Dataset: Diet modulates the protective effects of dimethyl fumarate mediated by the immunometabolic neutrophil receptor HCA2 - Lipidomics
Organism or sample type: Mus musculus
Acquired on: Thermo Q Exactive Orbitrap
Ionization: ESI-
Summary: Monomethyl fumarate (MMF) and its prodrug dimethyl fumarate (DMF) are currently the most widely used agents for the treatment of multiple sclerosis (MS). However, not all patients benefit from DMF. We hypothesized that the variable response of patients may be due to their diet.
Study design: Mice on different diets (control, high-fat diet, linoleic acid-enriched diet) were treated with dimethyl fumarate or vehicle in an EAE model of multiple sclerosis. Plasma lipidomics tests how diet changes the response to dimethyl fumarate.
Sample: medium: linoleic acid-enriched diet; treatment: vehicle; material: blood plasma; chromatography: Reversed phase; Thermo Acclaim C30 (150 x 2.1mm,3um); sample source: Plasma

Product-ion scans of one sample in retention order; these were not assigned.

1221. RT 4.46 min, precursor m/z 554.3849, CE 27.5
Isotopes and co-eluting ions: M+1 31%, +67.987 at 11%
91.976   18.49
93.062   6.23
124.992   7.17
494.361   100.00

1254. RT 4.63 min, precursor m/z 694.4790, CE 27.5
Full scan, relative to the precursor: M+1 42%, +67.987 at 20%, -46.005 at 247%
81.079   23.46
91.975   100.00
126.920   21.39
312.817   26.56

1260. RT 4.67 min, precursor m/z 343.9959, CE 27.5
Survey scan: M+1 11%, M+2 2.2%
81.971   4.67
91.974   8.13
103.922   16.83
104.929   12.01
158.964   11.84
162.135   5.25
167.964   6.78
195.164   4.71
212.026   6.84
227.985   15.22
245.995   17.58
256.016   45.34
271.974   6.41
274.025   9.35
300.005   100.00
327.800   4.76
343.995   67.19

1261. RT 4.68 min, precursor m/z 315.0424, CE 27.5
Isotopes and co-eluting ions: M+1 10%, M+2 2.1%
61.969   1.34
91.974   2.87
125.873   1.53
186.210   1.76
192.157   2.30
220.045   1.81
235.012   1.76
255.234   2.02
271.051   13.61
289.063   4.46
300.016   1.95
315.042   100.00

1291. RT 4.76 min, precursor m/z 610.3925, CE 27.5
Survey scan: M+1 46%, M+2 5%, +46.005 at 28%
91.977   100.00
169.917   56.15
240.096   58.06
283.727   77.59
382.789   64.31

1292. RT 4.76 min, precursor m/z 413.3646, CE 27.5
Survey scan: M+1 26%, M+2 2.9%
55.320   1.95
59.210   1.84
68.479   2.04
70.275   1.94
79.564   1.86
89.562   2.15
91.976   4.16
164.434   2.17
403.009   2.52
413.364   100.00

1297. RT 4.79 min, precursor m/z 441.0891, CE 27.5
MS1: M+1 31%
91.976   2.50
148.125   2.02
355.306   1.92
397.199   2.62
441.088   100.00

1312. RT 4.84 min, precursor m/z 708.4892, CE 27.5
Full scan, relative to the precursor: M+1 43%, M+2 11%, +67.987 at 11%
51.898   3.19
64.005   3.17
91.974   8.62
491.899   3.61
708.490   100.00

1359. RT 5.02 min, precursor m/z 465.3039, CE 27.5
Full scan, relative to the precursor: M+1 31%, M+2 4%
96.961   17.88
465.304   100.00

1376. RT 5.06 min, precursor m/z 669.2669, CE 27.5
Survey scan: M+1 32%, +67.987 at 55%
91.978   7.46
96.030   2.82
188.970   3.32
200.768   3.73
220.822   3.58
255.012   3.21
319.716   3.34
444.138   3.53
465.305   100.00
465.372   3.74
533.293   4.22

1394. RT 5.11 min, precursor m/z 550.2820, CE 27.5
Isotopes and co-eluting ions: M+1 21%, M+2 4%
61.988   7.68
91.978   8.70
96.961   9.51
346.026   2.10
465.237   4.26
465.304   100.00
466.305   2.57
484.027   2.40
497.407   2.77
502.085   2.39
550.283   19.31

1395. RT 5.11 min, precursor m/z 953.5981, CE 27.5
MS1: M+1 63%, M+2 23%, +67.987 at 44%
91.974   10.12
96.961   5.07
105.961   2.13
256.917   2.16
465.304   100.00
953.598   47.95

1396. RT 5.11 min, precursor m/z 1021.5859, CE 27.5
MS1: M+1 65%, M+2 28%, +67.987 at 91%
91.975   37.21
105.961   6.21
355.429   7.76
402.951   7.19
465.304   100.00
519.545   7.22
565.239   8.35
953.598   96.00

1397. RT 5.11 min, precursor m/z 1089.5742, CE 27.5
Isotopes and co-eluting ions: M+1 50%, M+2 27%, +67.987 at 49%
91.976   35.47
105.961   6.90
223.826   6.93
271.161   6.82
303.334   6.42
465.304   100.00
953.602   74.85
1005.395   7.30

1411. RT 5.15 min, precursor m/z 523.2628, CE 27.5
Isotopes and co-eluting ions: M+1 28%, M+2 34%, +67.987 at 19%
55.076   2.78
61.973   2.80
63.025   2.64
91.977   9.92
158.904   3.33
465.304   100.00
523.264   15.55

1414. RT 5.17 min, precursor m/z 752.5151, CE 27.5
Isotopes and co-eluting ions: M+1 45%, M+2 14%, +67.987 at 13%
91.973   7.73
91.979   4.98
153.831   2.53
161.908   2.27
257.207   2.41
298.114   3.02
335.959   2.31
399.765   2.79
534.330   2.89
752.515   100.00

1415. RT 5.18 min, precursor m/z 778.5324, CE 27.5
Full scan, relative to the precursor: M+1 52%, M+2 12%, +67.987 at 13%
80.053   5.35
91.973   17.80
91.979   12.01
250.857   5.93
314.184   8.34
415.415   6.42
601.687   8.51
778.528   100.00

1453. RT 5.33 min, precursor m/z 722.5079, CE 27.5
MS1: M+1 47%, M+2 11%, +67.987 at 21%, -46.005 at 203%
91.972   88.23
91.978   100.00
95.131   37.62
121.865   45.63
270.209   49.39
334.789   40.55
382.897   36.94
722.506   87.01

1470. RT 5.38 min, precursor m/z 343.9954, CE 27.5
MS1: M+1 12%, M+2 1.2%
91.977   16.24
103.922   16.33
104.929   12.25
135.831   9.88
158.963   13.92
175.981   13.24
245.996   10.12
250.996   12.96
256.016   45.29
262.047   11.87
300.005   100.00
315.302   10.60
343.996   50.44

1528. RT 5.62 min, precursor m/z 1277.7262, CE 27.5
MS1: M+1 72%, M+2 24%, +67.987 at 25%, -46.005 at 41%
91.976   100.00
154.052   87.30
298.237   80.62
698.650   35.45
836.411   31.71
866.582   69.14
918.408   32.62

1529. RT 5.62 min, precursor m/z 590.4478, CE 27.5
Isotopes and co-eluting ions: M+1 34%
54.995   3.74
69.903   3.95
78.002   3.89
91.977   11.23
349.683   4.81
350.237   11.36
365.344   6.64
375.957   3.89
590.447   100.00

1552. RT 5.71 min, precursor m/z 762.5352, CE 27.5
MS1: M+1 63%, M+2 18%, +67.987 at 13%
65.947   3.00
72.095   3.30
91.971   4.72
91.976   13.78
111.984   3.12
396.874   4.45
537.340   4.04
762.535   100.00

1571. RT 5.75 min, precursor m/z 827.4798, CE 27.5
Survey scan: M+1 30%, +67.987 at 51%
91.976   46.58
112.987   100.00
274.785   10.89
347.858   12.76
526.716   11.63
571.657   13.94

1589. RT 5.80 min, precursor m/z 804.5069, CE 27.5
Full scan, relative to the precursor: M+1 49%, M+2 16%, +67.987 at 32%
91.974   2.94
113.026   3.43
628.506   3.06
736.520   100.00

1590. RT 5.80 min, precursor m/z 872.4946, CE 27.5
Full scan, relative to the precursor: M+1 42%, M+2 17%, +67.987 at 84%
85.045   2.93
91.976   10.96
113.025   3.56
135.960   3.33
173.988   3.10
263.210   3.40
333.739   3.02
736.418   2.28
736.519   100.00
850.638   4.37

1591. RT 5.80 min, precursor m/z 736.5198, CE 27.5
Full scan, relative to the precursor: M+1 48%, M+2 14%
81.840   5.25
91.973   1.16
91.979   0.72
736.520   100.00

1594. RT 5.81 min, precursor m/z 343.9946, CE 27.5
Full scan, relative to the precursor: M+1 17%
91.973   19.41
91.979   9.88
103.922   15.55
104.929   9.72
158.964   8.72
221.192   5.85
227.985   17.68
245.994   16.69
256.016   50.10
271.974   8.11
274.026   9.38
275.058   5.66
300.005   100.00
343.995   52.78

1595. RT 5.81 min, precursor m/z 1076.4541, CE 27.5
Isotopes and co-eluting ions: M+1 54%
91.976   28.32
97.871   5.90
109.846   5.89
128.995   5.92
140.990   7.44
165.902   6.38
197.787   7.53
255.165   7.26
435.003   7.51
584.789   7.86
608.931   8.04
736.521   100.00

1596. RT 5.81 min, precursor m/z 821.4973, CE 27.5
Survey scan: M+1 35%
91.976   65.97
142.935   15.76
203.874   18.32
297.244   23.55
377.857   18.54
462.013   16.13
736.520   100.00

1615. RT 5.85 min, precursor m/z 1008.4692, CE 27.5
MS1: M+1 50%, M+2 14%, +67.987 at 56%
71.025   4.94
79.051   4.92
91.972   14.05
91.978   14.76
168.790   5.54
202.981   5.93
375.178   6.90
736.519   100.00
